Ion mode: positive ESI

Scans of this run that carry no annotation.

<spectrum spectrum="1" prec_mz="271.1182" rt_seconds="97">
<mz_array>271.1165 255.1066 251.1669 241.0901 239.0128 229.1148 228.1136 213.1035 169.0605 151.0352 150.0571 126.0347 109.1024 104.0348</mz_array>
<intensity_array>100 8 8 12 8 11 10 10 10 12 9 8 8 8</intensity_array>
</spectrum>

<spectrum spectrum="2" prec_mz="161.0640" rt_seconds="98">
<mz_array>161.0626 148.0361 146.0251 139.0543 135.0459 129.9775 129.0406 82.0116</mz_array>
<intensity_array>100 6 6 16 9 6 8 7</intensity_array>
</spectrum>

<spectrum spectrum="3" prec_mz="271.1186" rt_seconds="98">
<mz_array>271.1180 269.1004 255.0580 253.1007 228.0796 201.0474 181.0856 181.0496 161.0684 159.0556 149.0003 147.1152 128.9519 97.0278</mz_array>
<intensity_array>100 6 6 11 7 6 5 5 8 7 6 6 5 6</intensity_array>
</spectrum>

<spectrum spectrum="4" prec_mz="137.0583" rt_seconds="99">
<mz_array>137.0602 135.0431 127.8398 126.0404 122.0356 95.0874</mz_array>
<intensity_array>100 5 3 6 15 6</intensity_array>
</spectrum>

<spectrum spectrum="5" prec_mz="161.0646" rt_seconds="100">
<mz_array>161.0640 148.0537 145.0104 142.0954 138.0471 137.0328 128.0308 126.0437 106.9918 80.0573</mz_array>
<intensity_array>100 9 6 5 16 7 8 8 5 6</intensity_array>
</spectrum>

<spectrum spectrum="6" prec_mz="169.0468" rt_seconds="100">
<mz_array>169.0489 154.0227 142.0573 141.0542 126.0299 109.0268 81.0330</mz_array>
<intensity_array>100 3 3 61 12 6 3</intensity_array>
</spectrum>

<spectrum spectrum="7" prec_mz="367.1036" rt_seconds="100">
<mz_array>365.1837 365.1231 342.0896 341.0645 335.2036 322.1279 321.1231 233.0763 199.0288 193.0840 187.1229 164.0674 147.0885 103.0378</mz_array>
<intensity_array>19 15 9 10 9 21 100 11 15 9 12 14 10 11</intensity_array>
</spectrum>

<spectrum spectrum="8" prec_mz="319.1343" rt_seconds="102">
<mz_array>319.1352 303.1383 275.0728 262.1353 254.0744 242.0809 239.0024 234.0320 230.1394 225.0864 200.0369 198.0095 183.0361 123.0818</mz_array>
<intensity_array>100 21 8 9 9 7 7 7 7 9 8 7 7 8</intensity_array>
</spectrum>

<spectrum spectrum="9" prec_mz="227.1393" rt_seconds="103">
<mz_array>227.1383 211.0812 210.1712 203.0146 162.0318 155.1068 153.0655 152.0275 136.0997 125.1020 123.0795 113.0698 111.0465 86.1009</mz_array>
<intensity_array>100 6 5 6 5 5 10 7 6 5 8 5 5 6</intensity_array>
</spectrum>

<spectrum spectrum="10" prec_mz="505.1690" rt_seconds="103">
<mz_array>505.1717 491.1437 424.2612 366.1955 360.1438 325.1031 303.1452 255.0276 251.0480 250.1153 224.0238 203.0497 199.1218 170.9933</mz_array>
<intensity_array>100 7 7 8 8 11 7 7 7 11 8 13 8 7</intensity_array>
</spectrum>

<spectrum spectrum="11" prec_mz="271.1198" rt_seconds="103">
<mz_array>271.1186 249.0545 229.0324 228.1081 226.0966 213.0873 186.0901 184.0752 181.0645 169.0654 153.0753 153.0193 142.0838 97.0629</mz_array>
<intensity_array>100 6 4 11 5 4 6 6 5 4 4 4 4 4</intensity_array>
</spectrum>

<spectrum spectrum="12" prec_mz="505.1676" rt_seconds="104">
<mz_array>505.1707 438.1938 326.1513 325.1096 321.1208 306.1501 285.1664 281.1001 261.0884 233.0695 228.0840 203.0586 137.0568 113.0728</mz_array>
<intensity_array>100 9 7 9 8 8 9 9 7 7 6 7 16 8</intensity_array>
</spectrum>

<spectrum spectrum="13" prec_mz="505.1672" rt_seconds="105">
<mz_array>505.1708 344.6590 335.1346 327.0702 325.1009 323.1482 290.1182 281.0940 237.0767 203.0523 185.0781 183.0588 151.0396 137.0594</mz_array>
<intensity_array>100 12 11 11 12 24 11 13 14 39 24 15 11 11</intensity_array>
</spectrum>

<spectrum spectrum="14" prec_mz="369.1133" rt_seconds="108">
<mz_array>369.1144 367.2141 367.1562 367.0951 350.2010 307.9312 301.0981 222.0633 218.0619 209.0790 208.0496 197.0225 189.0808 137.0582</mz_array>
<intensity_array>100 8 7 11 7 7 7 7 7 11 9 7 7 10</intensity_array>
</spectrum>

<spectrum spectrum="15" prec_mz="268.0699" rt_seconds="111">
<mz_array>266.1321 252.1072 251.1242 250.1188 249.1501 249.0807 239.0873 208.0627 191.1046 185.0777 161.1482 152.0745 141.0482 98.9750</mz_array>
<intensity_array>63 61 78 61 65 54 91 63 61 100 54 76 65 87</intensity_array>
</spectrum>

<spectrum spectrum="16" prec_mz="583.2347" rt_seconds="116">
<mz_array>523.3204 505.7662 497.6589 438.7865 421.1781 398.1593 397.1468 323.1524 283.1152 257.1385 251.1254 220.0660 185.0872 176.1071</mz_array>
<intensity_array>8 9 8 9 9 12 100 25 9 12 9 12 9 8</intensity_array>
</spectrum>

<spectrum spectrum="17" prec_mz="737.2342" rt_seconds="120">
<mz_array>518.1317 517.1257 501.1646 499.6507 499.1513 498.1498 406.1098 351.0976 259.0628 227.0960 209.0816 186.0818 185.0800 153.0531</mz_array>
<intensity_array>6 16 7 10 24 100 7 6 13 9 7 6 42 11</intensity_array>
</spectrum>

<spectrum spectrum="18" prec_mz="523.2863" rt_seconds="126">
<mz_array>523.2864 420.2603 327.1447 323.2061 307.1808 297.1279 281.1394 265.1366 265.1129 251.1226 238.1205 210.1271 181.0964 153.1001</mz_array>
<intensity_array>100 5 5 5 5 6 9 5 5 11 12 5 14 8</intensity_array>
</spectrum>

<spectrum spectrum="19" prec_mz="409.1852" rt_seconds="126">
<mz_array>409.1851 407.1906 407.1320 406.6790 392.1959 391.1937 368.2264 336.2104 278.1530 241.1418 223.1064 209.0797 208.0968 165.0920</mz_array>
<intensity_array>100 2 1 4 2 11 1 1 2 3 2 2 1 1</intensity_array>
</spectrum>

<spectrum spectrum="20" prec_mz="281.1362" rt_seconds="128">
<mz_array>281.1361 265.1415 263.1263 262.1683 232.0510 219.1294 209.1048 195.0468 174.0954 168.0556 150.0939 135.0761 125.1028 85.0680</mz_array>
<intensity_array>100 5 5 4 4 4 4 5 3 5 5 3 7 3</intensity_array>
</spectrum>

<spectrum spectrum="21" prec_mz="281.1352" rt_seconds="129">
<mz_array>281.1370 279.1122 265.1442 263.1240 257.0511 237.0099 205.1297 205.0938 202.1068 201.0374 198.1237 151.0507 127.0842 92.0294</mz_array>
<intensity_array>100 5 5 6 4 5 5 6 5 5 5 4 6 5</intensity_array>
</spectrum>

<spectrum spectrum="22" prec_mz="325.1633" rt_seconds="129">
<mz_array>325.1636 323.1423 307.1505 296.0840 236.0632 212.0931 193.1361 193.0936 177.1143 167.0360 141.0923 140.0516 114.1051 107.0878</mz_array>
<intensity_array>100 13 8 9 6 8 7 9 6 6 6 6 6 6</intensity_array>
</spectrum>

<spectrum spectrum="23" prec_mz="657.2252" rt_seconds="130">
<mz_array>409.1852 273.0289 272.0334 271.0304 207.1390 156.0105</mz_array>
<intensity_array>5 10 15 100 7 37</intensity_array>
</spectrum>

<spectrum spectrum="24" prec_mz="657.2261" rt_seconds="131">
<mz_array>273.0280 272.0343 271.0318 156.0110</mz_array>
<intensity_array>11 15 100 33</intensity_array>
</spectrum>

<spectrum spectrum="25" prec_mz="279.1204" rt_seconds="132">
<mz_array>279.1212 267.0731 263.0825 259.0626 243.1195 221.1149 208.1522 181.0822 161.0805 158.0391 150.0655 143.1086 123.0799 123.0395</mz_array>
<intensity_array>100 5 7 5 8 6 5 5 5 5 5 5 6 5</intensity_array>
</spectrum>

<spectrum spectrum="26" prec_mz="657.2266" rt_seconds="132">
<mz_array>273.0294 272.0345 271.0304 157.0127 156.0104</mz_array>
<intensity_array>10 14 100 6 37</intensity_array>
</spectrum>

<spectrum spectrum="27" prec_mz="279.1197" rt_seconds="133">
<mz_array>279.1206 261.1079 243.1962 225.1311 192.0630 181.1220 159.1145 144.0955 136.0540 132.0787 121.0664 101.0595 99.0447 87.0409</mz_array>
<intensity_array>100 5 4 7 5 5 5 6 5 4 5 4 6 4</intensity_array>
</spectrum>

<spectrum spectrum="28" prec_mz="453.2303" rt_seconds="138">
<mz_array>453.2306 451.2068 436.2178 435.2191 393.2144 391.1901 389.2235 267.1315 265.0735 251.1264 225.1063 169.0749 137.0556 133.0296</mz_array>
<intensity_array>100 15 12 28 6 5 5 6 6 5 6 6 5 5</intensity_array>
</spectrum>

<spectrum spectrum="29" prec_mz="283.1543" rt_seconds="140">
<mz_array>281.1340 267.1576 265.1366 251.0879 247.1299 227.0701 225.1134 223.1282 200.1140 199.1233 181.0852 165.0538 158.9964 91.0529</mz_array>
<intensity_array>60 29 100 78 86 29 33 42 59 37 29 35 32 35</intensity_array>
</spectrum>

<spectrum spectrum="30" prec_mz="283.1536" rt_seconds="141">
<mz_array>283.1509 281.1318 267.1787 266.1474 265.1393 251.0875 247.1290 234.0979 225.1098 158.9975 125.0604 123.0794 117.0912 95.0526</mz_array>
<intensity_array>100 6 6 7 8 16 8 3 12 4 4 5 5 3</intensity_array>
</spectrum>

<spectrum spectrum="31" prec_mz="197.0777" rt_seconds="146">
<mz_array>197.0809 179.0658 173.0632 165.0879 165.0091 157.0477 155.0719 154.0402 147.0115 145.0358 133.1021 131.9730 103.0207 95.0498</mz_array>
<intensity_array>100 12 7 6 8 7 6 14 5 8 9 7 6 5</intensity_array>
</spectrum>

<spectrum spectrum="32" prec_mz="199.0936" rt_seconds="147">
<mz_array>199.0937 196.0833 187.0658 172.0470 163.0702 156.0369 155.1016 147.0493 137.0984 130.0463 124.9893 123.1143 91.0546 91.0419</mz_array>
<intensity_array>100 11 12 9 12 8 8 9 8 11 10 8 8 12</intensity_array>
</spectrum>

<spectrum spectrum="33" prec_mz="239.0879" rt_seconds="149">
<mz_array>239.0861 223.1284 222.1602 221.0306 220.1336 181.0516 140.0703 134.0566 129.0619 125.0935 123.1157 118.0809 108.9940 107.0790</mz_array>
<intensity_array>100 7 13 7 8 11 6 6 6 6 7 7 8 6</intensity_array>
</spectrum>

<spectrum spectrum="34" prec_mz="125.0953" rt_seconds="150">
<mz_array>125.0960 115.9665 97.1006 97.0658 95.0488 83.0849 83.0462 81.0683 79.0523</mz_array>
<intensity_array>100 6 11 9 8 16 13 21 7</intensity_array>
</spectrum>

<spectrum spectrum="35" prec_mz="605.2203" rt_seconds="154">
<mz_array>605.2228 603.2068 602.7228 602.2147 363.1723 305.1381 297.1460 279.1400 261.1027 251.1132 237.0880 219.1001 199.0773 165.0801</mz_array>
<intensity_array>100 11 4 10 5 4 7 7 4 3 7 3 4 4</intensity_array>
</spectrum>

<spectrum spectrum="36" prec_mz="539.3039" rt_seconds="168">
<mz_array>539.3038 537.2769 537.1741 346.1643 343.1004 325.0865 295.1543 293.1258 268.1598 267.1556 199.0588 197.0816 181.0499 137.0590</mz_array>
<intensity_array>100 3 3 2 3 2 2 3 4 13 3 4 18 3</intensity_array>
</spectrum>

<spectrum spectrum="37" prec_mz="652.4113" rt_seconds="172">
<mz_array>652.4131 636.3884 635.3867 367.2078 365.1577 351.1789 337.1612 309.1733 307.1571 181.0477 177.1120 133.0853 89.0578 87.0419</mz_array>
<intensity_array>100 10 40 8 3 4 3 3 3 5 6 20 16 5</intensity_array>
</spectrum>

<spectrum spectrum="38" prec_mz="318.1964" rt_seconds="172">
<mz_array>283.1577 273.1489 177.1077 167.0338 165.0710 165.0505 151.0405 143.0034 135.0786 133.0846 124.0802 123.0407 99.0431 89.0586</mz_array>
<intensity_array>16 18 39 79 16 21 16 16 16 71 47 21 26 100</intensity_array>
</spectrum>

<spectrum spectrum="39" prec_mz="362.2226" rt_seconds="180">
<mz_array>265.1709 221.1362 199.1266 177.1112 168.1071 155.0989 146.0929 133.0849 124.0804 111.0734 102.0677 89.0595 87.0448 80.0529</mz_array>
<intensity_array>6 14 7 32 7 33 11 100 24 5 12 77 7 16</intensity_array>
</spectrum>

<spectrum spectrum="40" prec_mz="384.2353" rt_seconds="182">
<mz_array>221.1380 199.1248 177.1114 168.1059 155.0988 146.0928 133.0851 124.0800 111.0703 102.0679 89.0587 80.0551</mz_array>
<intensity_array>15 20 52 5 51 17 100 31 4 26 83 13</intensity_array>
</spectrum>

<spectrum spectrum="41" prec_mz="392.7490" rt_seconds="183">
<mz_array>391.2163 391.1757 262.1532 221.1360 188.1021 177.1145 177.0886 166.0907 155.1002 144.0774 133.0857 90.0610 89.0601 87.0460</mz_array>
<intensity_array>22 36 59 32 31 72 21 29 31 42 93 25 100 26</intensity_array>
</spectrum>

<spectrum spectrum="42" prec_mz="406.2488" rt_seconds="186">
<mz_array>221.1347 221.0774 219.1201 199.1245 177.1119 168.1096 155.1001 146.0932 133.0846 124.0801 102.0678 89.0592 87.0409 80.0546</mz_array>
<intensity_array>16 6 11 18 61 11 34 18 100 26 30 74 9 9</intensity_array>
</spectrum>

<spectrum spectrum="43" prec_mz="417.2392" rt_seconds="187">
<mz_array>417.2387 415.2207 221.1310 210.1145 199.1207 188.1025 181.0472 177.1137 173.0569 167.0696 166.0912 144.0754 133.0859 89.0586</mz_array>
<intensity_array>19 17 18 14 13 47 22 27 31 54 56 38 90 100</intensity_array>
</spectrum>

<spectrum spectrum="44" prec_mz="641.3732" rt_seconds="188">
<mz_array>641.3707 639.3492 470.7555 448.1344 431.1786 425.1952 384.2031 353.2304 337.1904 337.1126 325.1930 249.1138 184.0698 181.0485</mz_array>
<intensity_array>100 5 2 2 2 2 2 3 2 2 8 3 5 8</intensity_array>
</spectrum>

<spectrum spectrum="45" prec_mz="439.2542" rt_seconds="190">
<mz_array>437.2506 306.1608 239.1266 232.1190 221.1375 210.1123 199.1249 188.1008 177.1099 166.0901 155.1034 144.0770 133.0863 89.0586</mz_array>
<intensity_array>84 17 17 22 20 22 44 53 70 100 29 61 81 77</intensity_array>
</spectrum>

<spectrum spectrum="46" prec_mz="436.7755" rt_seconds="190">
<mz_array>435.2364 435.2039 311.1494 274.1445 237.1065 221.1342 206.0909 199.1251 177.1104 173.0788 155.0967 133.0855 89.0583 80.0549</mz_array>
<intensity_array>85 43 13 15 26 18 14 16 36 16 16 100 70 17</intensity_array>
</spectrum>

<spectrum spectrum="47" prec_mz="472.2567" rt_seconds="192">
<mz_array>472.2563 470.2765 470.2465 469.7484 469.2478 461.2689 254.1409 232.1303 210.1189 188.1046 177.1103 166.0897 133.0873 89.0582</mz_array>
<intensity_array>100 3 3 12 12 3 3 5 3 4 4 8 5 8</intensity_array>
</spectrum>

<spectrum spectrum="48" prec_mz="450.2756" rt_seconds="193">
<mz_array>450.2728 265.1620 221.1354 199.1237 177.1119 155.0981 146.1008 134.0864 133.0849 124.0794 102.0666 89.0587 87.0427 80.0537</mz_array>
<intensity_array>14 9 22 36 90 53 6 7 100 33 25 89 10 21</intensity_array>
</spectrum>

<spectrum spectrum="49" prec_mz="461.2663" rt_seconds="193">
<mz_array>461.2623 254.1383 221.1394 210.1154 199.1267 188.1036 178.1140 177.1114 166.0899 155.0964 144.0754 133.0848 89.0590 80.0554</mz_array>
<intensity_array>12 15 22 30 22 37 12 64 54 18 42 100 80 13</intensity_array>
</spectrum>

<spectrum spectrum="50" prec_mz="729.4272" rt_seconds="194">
<mz_array>729.4247 727.3823 573.1343 511.2361 407.2085 405.1878 369.2083 365.1972 351.2108 305.1561 184.0757 151.0507 133.0849 89.0569</mz_array>
<intensity_array>100 2 2 2 2 3 2 2 2 2 2 3 2 2</intensity_array>
</spectrum>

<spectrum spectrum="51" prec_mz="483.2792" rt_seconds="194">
<mz_array>481.2758 481.2445 265.1624 232.1305 221.1377 210.1168 199.1250 188.1034 177.1113 166.0902 144.0772 133.0858 131.0689 89.0587</mz_array>
<intensity_array>11 20 15 24 29 50 15 49 46 59 37 100 12 90</intensity_array>
</spectrum>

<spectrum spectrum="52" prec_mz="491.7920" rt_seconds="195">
<mz_array>484.2872 483.7767 483.2773 298.1661 254.1446 232.1296 210.1178 188.1004 177.1099 166.0892 144.0788 134.0875 133.0847 89.0584</mz_array>
<intensity_array>17 33 74 13 28 24 22 38 35 40 40 13 100 92</intensity_array>
</spectrum>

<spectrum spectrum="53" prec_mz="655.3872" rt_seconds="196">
<mz_array>655.3856 653.3422 653.2383 652.8403 652.3436 644.8607 481.2609 367.2068 365.1966 295.1505 184.0727 177.1105 133.0892 89.0576</mz_array>
<intensity_array>100 6 4 3 11 6 3 3 4 3 3 4 4 4</intensity_array>
</spectrum>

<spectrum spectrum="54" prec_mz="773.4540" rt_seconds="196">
<mz_array>773.4514 771.4592 771.4263 770.2499 451.2600 433.1783 417.1545 407.2083 351.2086 343.0980 251.0939 235.0955 228.0902 181.0474</mz_array>
<intensity_array>100 4 5 3 3 4 3 4 4 4 3 3 3 11</intensity_array>
</spectrum>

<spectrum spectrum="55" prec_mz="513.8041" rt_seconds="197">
<mz_array>511.3288 505.7945 505.2958 502.8117 265.1634 232.1301 221.1367 211.1668 210.1156 188.1046 166.0901 144.0768 133.0852 89.0603</mz_array>
<intensity_array>26 56 87 33 30 74 38 25 27 28 53 27 100 66</intensity_array>
</spectrum>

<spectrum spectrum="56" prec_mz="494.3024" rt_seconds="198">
<mz_array>265.1609 243.1508 221.1372 199.1255 190.1189 177.1116 175.0991 155.0970 146.0932 133.0843 124.0794 102.0685 89.0594 80.0539</mz_array>
<intensity_array>17 10 16 29 9 94 7 27 17 100 16 7 79 9</intensity_array>
</spectrum>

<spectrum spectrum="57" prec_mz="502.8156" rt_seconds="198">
<mz_array>501.2689 500.2803 301.1042 254.1436 221.1346 210.1133 199.1234 188.0988 177.1109 166.0898 155.0974 144.0746 133.0852 89.0586</mz_array>
<intensity_array>24 17 19 27 40 25 32 39 95 45 25 58 100 67</intensity_array>
</spectrum>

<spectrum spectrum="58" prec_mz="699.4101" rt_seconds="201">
<mz_array>699.4138 697.4089 697.3411 696.9084 696.8664 696.4965 696.3737 351.2108 261.1278 184.0690 181.0490 137.0565 133.0852 89.0566</mz_array>
<intensity_array>100 6 4 5 7 4 6 3 3 3 18 4 7 6</intensity_array>
</spectrum>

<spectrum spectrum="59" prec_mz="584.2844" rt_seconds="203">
<mz_array>584.2824 582.3207 581.3505 184.0724</mz_array>
<intensity_array>16 100 12 29</intensity_array>
</spectrum>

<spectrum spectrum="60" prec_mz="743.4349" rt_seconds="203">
<mz_array>743.4395 741.9337 741.4139 741.2254 740.3979 732.4037 417.1429 399.1653 397.1809 367.2045 321.1232 181.0494 133.0844 124.0863</mz_array>
<intensity_array>100 5 8 3 13 4 4 4 3 4 3 3 4 4</intensity_array>
</spectrum>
